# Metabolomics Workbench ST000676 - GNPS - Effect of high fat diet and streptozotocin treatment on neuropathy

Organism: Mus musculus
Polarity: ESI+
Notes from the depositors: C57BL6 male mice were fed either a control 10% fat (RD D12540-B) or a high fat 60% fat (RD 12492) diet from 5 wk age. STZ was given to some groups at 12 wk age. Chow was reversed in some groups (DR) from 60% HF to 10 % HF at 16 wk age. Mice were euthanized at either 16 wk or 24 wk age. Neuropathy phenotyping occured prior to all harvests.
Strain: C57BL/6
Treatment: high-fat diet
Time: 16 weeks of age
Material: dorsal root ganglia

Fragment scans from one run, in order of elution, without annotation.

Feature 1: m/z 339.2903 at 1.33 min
# mass, Relative intensity %
59.0638, 10
107.0481, 11
121.0297, 48
121.0671, 10
145.0976, 9
147.0786, 8
149.0595, 100
149.0979, 35
161.0967, 30
175.1118, 9
183.0799, 21
189.1347, 26
199.1103, 8
211.0715, 26
211.1230, 9
217.1232, 8
219.0179, 16
227.0870, 18
239.1064, 9
256.9625, 15
264.1521, 10
267.1359, 57
283.1446, 28
310.1556, 18
321.1764, 8
321.1954, 15
321.2448, 8
321.2818, 17

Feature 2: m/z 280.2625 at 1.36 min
# mass, Relative intensity %
93.0332, 1
121.0283, 5
122.0319, 4
149.0228, 98
150.0262, 100
205.0863, 7
206.0893, 18
280.2642, 1

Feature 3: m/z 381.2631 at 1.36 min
# mass, Relative intensity %
58.0627, 5
88.1143, 20
102.1276, 36
103.0836, 3
103.0938, 6
103.1302, 25
140.1413, 9
147.0916, 4
149.0569, 3
159.0750, 6
159.1141, 6
163.1085, 6
172.9427, 4
175.1087, 4
179.1054, 21
201.1562, 8
203.1339, 2
217.1581, 5
252.0498, 3
259.1613, 2
307.1669, 6
348.1972, 4
363.2331, 2
363.2932, 27
364.3167, 8
381.2643, 100

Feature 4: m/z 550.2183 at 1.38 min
# mass, Relative intensity %
119.0851, 33
145.9976, 1
147.0640, 5
147.0791, 1
149.0233, 3
207.0344, 8
221.0860, 39
225.0439, 6
265.0120, 6
265.1062, 9
272.2603, 16
281.0450, 13
281.0681, 3
284.2395, 2
295.1109, 24
355.0894, 4
369.1219, 34
443.1129, 6
443.1397, 6
443.1560, 2
507.2444, 2
507.2634, 11
533.1720, 7
533.2013, 11
533.2589, 100
533.2795, 11
533.3030, 9
550.2218, 86

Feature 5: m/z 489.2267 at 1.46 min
# mass, Relative intensity %
59.0612, 1
89.0613, 1
105.0699, 34
119.0468, 7
143.0905, 2
185.1024, 3
229.0832, 6
249.1058, 3
301.1385, 3
357.2883, 1
367.1617, 2
369.1732, 13
383.1465, 2
391.3337, 5
392.3431, 15
408.3673, 4
409.3848, 9
454.3641, 1
471.1129, 3
489.2289, 100

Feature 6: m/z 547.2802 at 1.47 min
# mass, Relative intensity %
59.0621, 8
85.1041, 1
89.0584, 1
121.0639, 1
133.0836, 3
177.1098, 3
184.0749, 9
185.0754, 2
209.1170, 1
247.2075, 2
248.2039, 3
254.1446, 1
274.2254, 1
291.2298, 3
292.2367, 5
316.1808, 2
336.2590, 3
359.2132, 1
403.2224, 1
403.2394, 1
403.2504, 2
404.2310, 3
404.2519, 2
529.3431, 2
529.3786, 3
530.3810, 34
530.4380, 1
547.2820, 100

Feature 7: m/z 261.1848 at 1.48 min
# mass, Relative intensity %
83.0873, 8
98.9749, 20
99.9768, 10
107.0508, 3
121.0276, 27
121.1023, 5
133.0595, 4
135.0779, 5
141.0065, 3
145.0617, 7
149.0589, 60
149.0884, 3
149.0993, 5
159.0817, 6
160.0012, 13
160.0318, 7
173.0886, 4
174.0984, 2
175.1087, 10
177.0886, 6
189.1282, 6
191.1069, 10
200.0164, 4
201.0322, 3
203.1406, 8
226.1778, 2
243.1743, 9
261.1832, 100

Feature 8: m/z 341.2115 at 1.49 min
# mass, Relative intensity %
59.0644, 13
88.1155, 6
107.0465, 8
109.1005, 3
135.0769, 16
135.0866, 4
137.1296, 3
139.1543, 4
147.0848, 7
152.0584, 9
163.1121, 100
173.0957, 16
177.1289, 6
184.1074, 3
190.1016, 4
191.1110, 5
201.1258, 4
219.1363, 71
229.0428, 4
247.0510, 6
254.2499, 11
268.2024, 17
291.2266, 7
301.1396, 3
323.1964, 6
323.2554, 16
324.2681, 3
341.2137, 44

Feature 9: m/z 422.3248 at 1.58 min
# mass, Relative intensity %
57.0721, 1
59.0619, 1
88.1136, 1
113.0976, 1
143.1089, 1
143.1553, 1
144.1063, 2
149.0293, 1
185.0829, 1
279.1503, 1
280.1617, 2
321.2839, 2
363.2160, 1
363.2516, 48
363.2994, 1
377.2625, 5
387.2528, 2
404.2764, 2
405.2248, 2
422.3311, 100

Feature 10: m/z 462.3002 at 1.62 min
# mass, Relative intensity %
133.1081, 1
135.1147, 1
147.0623, 1
155.0078, 1
173.0208, 1
247.2407, 1
290.2845, 10
308.2958, 11
341.0192, 4
388.2513, 1
388.2656, 1
427.3079, 1
429.0835, 4
444.2907, 12
445.1215, 4
462.3004, 100

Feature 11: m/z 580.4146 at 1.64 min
# mass, Relative intensity %
184.0720, 24
279.1661, 2
301.1405, 24
302.1449, 23
504.3299, 1
504.3512, 2
518.2592, 1
520.2313, 2
522.3542, 100
580.4081, 24

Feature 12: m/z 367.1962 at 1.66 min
# mass, Relative intensity %
56.9652, 1
88.0749, 1
88.1125, 16
89.1152, 6
119.0160, 1
135.0838, 1
145.0358, 1
149.0223, 1
152.0163, 1
185.0651, 1
191.0356, 1
219.0663, 2
231.0706, 1
259.1028, 1
271.1005, 1
279.0861, 1
279.1521, 1
280.0962, 1
322.3174, 1
331.2955, 1
339.1840, 1
349.3098, 1
367.1955, 100

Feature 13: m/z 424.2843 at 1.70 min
# mass, Relative intensity %
57.0728, 1
71.0847, 2
81.0733, 3
85.0282, 3
89.0600, 5
95.0873, 2
97.0980, 1
98.9849, 4
109.1012, 1
123.1185, 1
133.0846, 6
151.0942, 2
155.0093, 36
177.1080, 4
239.1493, 33
253.2542, 11
365.2579, 2
389.3069, 1
405.9512, 2
407.2169, 2
407.2572, 100
407.3367, 48
424.2838, 47

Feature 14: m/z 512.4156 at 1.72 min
# mass, Relative intensity %
86.0951, 1
89.0589, 3
133.0858, 5
177.1093, 2
184.0725, 15
185.0743, 6
186.0788, 5
213.2206, 1
239.1495, 1
257.2444, 1
301.2750, 1
327.2021, 10
407.3386, 1
451.3611, 1
477.3855, 1
494.3535, 2
494.3775, 1
495.2577, 1
495.3935, 28
510.8150, 1
512.4156, 100

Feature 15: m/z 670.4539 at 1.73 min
# mass, Relative intensity %
104.1092, 2
184.0739, 7
282.2862, 4
300.2895, 1
392.2505, 2
392.2968, 2
463.2045, 1
463.2278, 4
478.3326, 4
496.3467, 95
519.3391, 2
521.2950, 1
609.2220, 8
610.3113, 1
653.3453, 2
653.3782, 16
670.4539, 100

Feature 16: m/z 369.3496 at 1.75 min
# mass, Relative intensity %
59.0627, 100
85.0622, 6
88.1117, 19
123.0780, 7
123.1196, 14
147.0661, 19
164.9441, 8
164.9613, 6
251.1325, 7
255.2175, 28
266.9867, 10
269.1509, 8
277.2120, 5
281.0546, 8
282.2751, 16
284.2355, 5
295.1381, 8
301.1480, 35
305.2536, 5
311.1591, 5
312.2644, 46
323.1620, 8
327.0787, 28
337.2862, 8
351.2917, 9
351.3314, 9
352.2948, 12
352.3149, 6

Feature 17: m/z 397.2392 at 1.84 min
# mass, Relative intensity %
59.0633, 8
119.0828, 7
121.0250, 17
127.0510, 2
145.0666, 8
149.0601, 54
159.1181, 2
163.0746, 4
175.1139, 6
187.1108, 13
191.1014, 8
201.1290, 9
219.1342, 51
219.1559, 5
337.2047, 12
338.2721, 9
351.1927, 12
379.1553, 13
379.3120, 6
380.2968, 6
380.3316, 25
397.2419, 100

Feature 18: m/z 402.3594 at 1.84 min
# mass, Relative intensity %
59.0622, 3
85.0263, 1
88.1111, 3
131.0886, 1
137.1378, 1
147.1112, 1
149.0194, 1
175.1466, 1
207.0319, 4
221.0898, 1
283.2633, 61
295.0836, 1
295.1017, 3
301.1346, 4
303.2288, 1
321.2834, 2
335.2981, 4
342.0977, 1
342.1824, 2
342.2008, 1
343.1940, 54
344.1989, 3
367.2786, 2
367.3319, 1
384.2928, 1
385.1843, 2
385.2874, 1
402.3572, 100

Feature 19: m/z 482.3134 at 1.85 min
# mass, Relative intensity %
71.0879, 1
89.0589, 1
95.0867, 1
104.1075, 3
124.9971, 1
133.0847, 2
177.1166, 1
184.0712, 3
184.0814, 1
283.1685, 2
308.2955, 1
310.2947, 1
339.2900, 7
340.2882, 8
341.2760, 68
421.2646, 2
447.3748, 1
464.3086, 10
464.3350, 1
465.3701, 12
465.3927, 4
480.7753, 1
482.3162, 100

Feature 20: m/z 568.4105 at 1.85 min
# mass, Relative intensity %
184.0718, 22
492.3468, 3
510.3566, 100
568.4127, 18

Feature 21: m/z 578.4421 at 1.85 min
# mass, Relative intensity %
136.9274, 2
161.9679, 3
163.1467, 2
192.9530, 4
193.0480, 1
252.2814, 2
282.2790, 100
300.2896, 74
321.2020, 3
367.2941, 2
457.2003, 97
517.1719, 3
518.2578, 72
519.2610, 1
543.3381, 4
578.4462, 58

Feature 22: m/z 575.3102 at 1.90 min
# mass, Relative intensity %
59.0638, 5
149.0235, 7
150.0268, 1
205.0860, 5
206.0898, 3
279.1640, 14
280.1621, 8
296.1887, 1
297.2289, 1
297.2431, 2
297.2585, 1
493.3410, 1
517.2785, 1
573.4689, 1
575.3159, 100

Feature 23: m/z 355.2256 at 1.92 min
# mass, Relative intensity %
57.0763, 2
59.0634, 7
85.0277, 3
107.0507, 17
109.0980, 7
121.0269, 8
135.0466, 8
135.0792, 38
149.0583, 15
161.0944, 4
175.1106, 2
177.1291, 12
191.1013, 8
191.1081, 5
205.1553, 6
215.1460, 11
221.1225, 7
233.1536, 48
241.7867, 5
242.0808, 2
263.2375, 5
279.1556, 6
296.3075, 8
337.1893, 4
337.3098, 6
338.2191, 8
338.3322, 12
355.2272, 100

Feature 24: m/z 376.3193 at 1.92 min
# mass, Relative intensity %
199.1501, 1
256.9645, 2
267.1276, 2
302.1841, 4
303.1958, 3
335.1565, 3
335.1711, 3
341.1991, 3
341.2679, 8
341.2995, 3
358.2334, 3
359.2025, 2
359.2797, 8
359.3073, 7
376.3187, 100

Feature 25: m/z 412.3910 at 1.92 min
# mass, Relative intensity %
59.0627, 37
81.0733, 2
100.1115, 2
305.2379, 2
394.4077, 6
395.3339, 4
412.3932, 100

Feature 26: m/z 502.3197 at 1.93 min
# mass, Relative intensity %
133.1002, 18
147.0820, 1
149.0933, 1
171.1006, 4
189.1156, 7
195.0012, 5
228.2842, 1
265.2469, 2
337.2014, 10
339.2890, 14
359.2036, 5
379.2921, 2
441.2300, 14
441.2554, 8
443.2534, 16
443.2854, 1
444.3663, 2
459.2496, 100
484.2759, 4
485.2949, 52
485.3421, 11
500.7234, 6

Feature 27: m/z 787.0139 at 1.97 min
# mass, Relative intensity %
104.1049, 2
473.2662, 21
510.3676, 2
532.3370, 100
533.3351, 3
787.0176, 24

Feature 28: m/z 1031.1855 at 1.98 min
# mass, Relative intensity %
510.3530, 5
511.3512, 2
524.3831, 1
532.3355, 3
533.3578, 1
1019.6533, 2
1019.7115, 11
1020.6472, 1
1020.6910, 4
1020.7333, 2
1031.1931, 100

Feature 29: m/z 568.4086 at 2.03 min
# mass, Relative intensity %
104.1072, 2
184.0732, 11
492.3460, 7
510.3578, 100
568.4119, 15

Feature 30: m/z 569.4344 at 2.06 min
# mass, Relative intensity %
104.1066, 2
184.0731, 8
185.0759, 2
493.3485, 6
510.3570, 14
511.3605, 100

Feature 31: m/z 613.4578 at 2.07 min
# mass, Relative intensity %
59.0606, 2
104.1066, 10
175.1153, 4
301.1405, 11
335.1252, 52
335.1982, 4
335.2672, 7
335.3057, 3
357.0712, 1
451.2268, 3
458.0127, 3
494.3451, 3
510.3553, 1
510.3744, 2
511.3502, 6
511.3739, 3
512.3517, 2
512.3821, 2
527.4680, 3
532.3333, 6
551.3154, 4
553.2567, 2
553.2856, 3
554.2906, 3
554.3545, 5
596.4510, 3
604.9229, 3
613.4554, 100

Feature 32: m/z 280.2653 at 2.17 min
# mass, Relative intensity %
65.0410, 1
93.0341, 1
121.0290, 5
122.0317, 4
149.0231, 98
150.0265, 100
205.0863, 6
206.0895, 18
263.2381, 2
280.2645, 3

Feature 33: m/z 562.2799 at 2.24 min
# mass, Relative intensity %
118.9215, 2
161.9581, 2
162.9614, 2
235.9923, 1
282.3178, 2
283.3183, 3
284.2916, 6
284.3312, 3
379.2491, 2
421.3298, 1
441.2105, 92
459.2206, 5
459.2447, 4
501.1590, 15
502.2615, 100
503.2535, 21
524.2413, 3
526.2724, 1

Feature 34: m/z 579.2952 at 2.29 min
# mass, Relative intensity %
300.2920, 2
301.1413, 100
301.2131, 15
579.3026, 13

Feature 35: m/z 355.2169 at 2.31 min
# mass, Relative intensity %
88.1159, 4
95.0886, 1
98.9758, 1
111.0416, 2
149.0238, 2
165.0697, 1
167.1043, 2
199.0793, 3
245.2313, 5
256.1827, 2
263.2412, 10
282.2830, 1
295.1933, 100
295.2534, 3
296.1955, 12
313.1967, 4
337.2643, 1
337.2798, 1
337.3252, 4
355.2178, 48

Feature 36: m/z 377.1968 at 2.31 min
# mass, Relative intensity %
98.9724, 6
99.0918, 4
113.0265, 7
214.9543, 10
217.0536, 13
235.0718, 5
256.9629, 43
256.9720, 23
256.9898, 4
261.0452, 28
295.1960, 100
304.8987, 8
317.0134, 12
336.2164, 17
359.2878, 4

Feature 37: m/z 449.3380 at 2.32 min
# mass, Relative intensity %
59.0645, 83
111.0848, 14
171.1554, 21
294.1945, 22
325.0564, 23
391.2161, 13
391.3696, 83
449.3365, 100

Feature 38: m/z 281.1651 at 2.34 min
# mass, Relative intensity %
57.0700, 1
81.0704, 1
95.0853, 1
96.0949, 2
121.0311, 3
122.0284, 2
123.1145, 2
127.0856, 1
149.0225, 57
150.0253, 77
151.0283, 100
151.0497, 1
154.1179, 1
193.1165, 1
203.0604, 1
205.0850, 5
206.0863, 6
206.1056, 1
207.0911, 19
263.2307, 2
281.1644, 30

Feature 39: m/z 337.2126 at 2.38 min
# mass, Relative intensity %
59.0626, 100
254.1500, 1
279.0929, 4
280.3027, 2
295.1928, 1
310.3098, 2

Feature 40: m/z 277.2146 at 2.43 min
# mass, Relative intensity %
57.0752, 1
98.9714, 3
137.0543, 2
147.0786, 1
151.0735, 9
157.0208, 15
157.0594, 3
165.0928, 9
217.0794, 6
235.1922, 5
260.2672, 6
277.2159, 100

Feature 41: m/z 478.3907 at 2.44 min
# mass, Relative intensity %
59.0639, 3
88.1121, 52
147.0679, 12
207.0273, 47
209.0233, 14
221.0892, 27
281.0508, 38
282.0580, 22
295.1062, 34
297.0925, 51
370.1324, 19
371.1195, 100
375.2716, 19
383.2829, 26
418.1925, 54
419.3059, 20
443.2383, 52
443.2740, 14
460.3064, 21
461.1592, 28
478.3961, 97

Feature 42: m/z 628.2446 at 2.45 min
# mass, Relative intensity %
133.0865, 1
177.1113, 1
205.0792, 1
265.1567, 1
268.2970, 5
285.2713, 1
301.1490, 1
326.3424, 1
350.3191, 1
415.2587, 1
465.2300, 2
487.2785, 6
516.2822, 4
518.2759, 4
523.4158, 1
544.3166, 1
544.3361, 2
544.3594, 2
546.3543, 15
546.3926, 1
568.3381, 3
570.3571, 1
592.3680, 1
610.3867, 1
611.4565, 2
611.4827, 8
626.2264, 1
628.2416, 100

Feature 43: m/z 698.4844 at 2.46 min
# mass, Relative intensity %
104.1019, 2
184.0734, 8
242.2869, 1
295.1026, 4
327.2265, 2
355.2269, 1
465.2359, 1
506.3586, 4
506.3775, 1
515.3767, 2
515.4140, 3
524.3694, 100
638.1541, 2
638.2254, 2
638.2718, 3
639.3651, 7
639.3899, 2
662.3762, 3

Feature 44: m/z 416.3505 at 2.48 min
# mass, Relative intensity %
59.0616, 100
88.1133, 23
119.0811, 6
120.0911, 11
123.0779, 9
135.1145, 12
191.1496, 44
241.1512, 8
339.2302, 14
353.3327, 10
356.2252, 19
358.3462, 19
381.1899, 15
381.2863, 5
381.3415, 30
399.2492, 10
399.2789, 5
399.3314, 77
399.3516, 21

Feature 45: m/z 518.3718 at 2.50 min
# mass, Relative intensity %
99.0471, 1
159.0665, 46
227.1352, 33
227.1416, 5
245.1360, 7
245.1454, 5
262.2691, 5
307.2597, 14
307.2755, 3
313.2755, 9
381.3025, 93
441.3246, 48
458.3448, 16
483.3722, 100
501.3278, 21
501.3494, 8
501.3746, 9
502.4659, 2
518.3695, 96

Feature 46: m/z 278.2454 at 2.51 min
# mass, Relative intensity %
69.0731, 1
98.9745, 5
115.0728, 1
121.0269, 2
138.0853, 1
149.0235, 28
158.0135, 14
169.0800, 1
205.0863, 10
218.0647, 1
243.1291, 6
278.2469, 100

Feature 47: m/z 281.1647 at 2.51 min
# mass, Relative intensity %
93.0325, 2
94.0351, 2
121.0282, 4
122.0294, 1
123.0315, 3
149.0232, 59
150.0258, 76
151.0283, 100
198.0835, 1
205.0859, 5
206.0885, 12
207.0930, 21
221.0806, 1
263.2386, 4
281.1659, 27

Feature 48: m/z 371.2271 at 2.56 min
# mass, Relative intensity %
55.0572, 1
59.0627, 11
88.1122, 1
88.1224, 1
101.0627, 1
102.1266, 2
129.0458, 1
129.0571, 1
147.0590, 1
266.9955, 10
268.9789, 6
270.2744, 7
310.2961, 1
311.3388, 1
326.3132, 6
335.3007, 1
354.2952, 1
354.3630, 2
355.0755, 15
371.2245, 100

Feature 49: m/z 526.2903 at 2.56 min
# mass, Relative intensity %
104.1063, 2
105.1107, 1
133.0871, 1
167.9728, 1
167.9809, 1
184.0723, 9
185.0748, 6
186.0747, 5
270.2824, 1
271.2888, 2
327.2049, 2
464.2532, 2
465.2312, 21
465.2484, 10
474.9986, 7
485.2462, 2
490.4087, 2
491.0262, 3
508.3526, 4
508.3791, 3
509.3709, 4
509.4242, 2
526.2889, 100

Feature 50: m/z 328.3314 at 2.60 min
# mass, Relative intensity %
59.0619, 41
67.0542, 5
69.0699, 1
79.0597, 1
133.0904, 1
151.0620, 2
244.1592, 2
251.9999, 2
280.2967, 9
280.3155, 1
283.2665, 2
292.3037, 8
293.2112, 5
293.2508, 1
293.2858, 2
310.3091, 100
311.1870, 2
311.2146, 3
311.2654, 2
311.2985, 24

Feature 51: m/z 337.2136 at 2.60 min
# mass, Relative intensity %
59.0627, 100
254.1420, 2
279.0815, 1
279.0979, 4
310.3059, 2
337.2124, 59
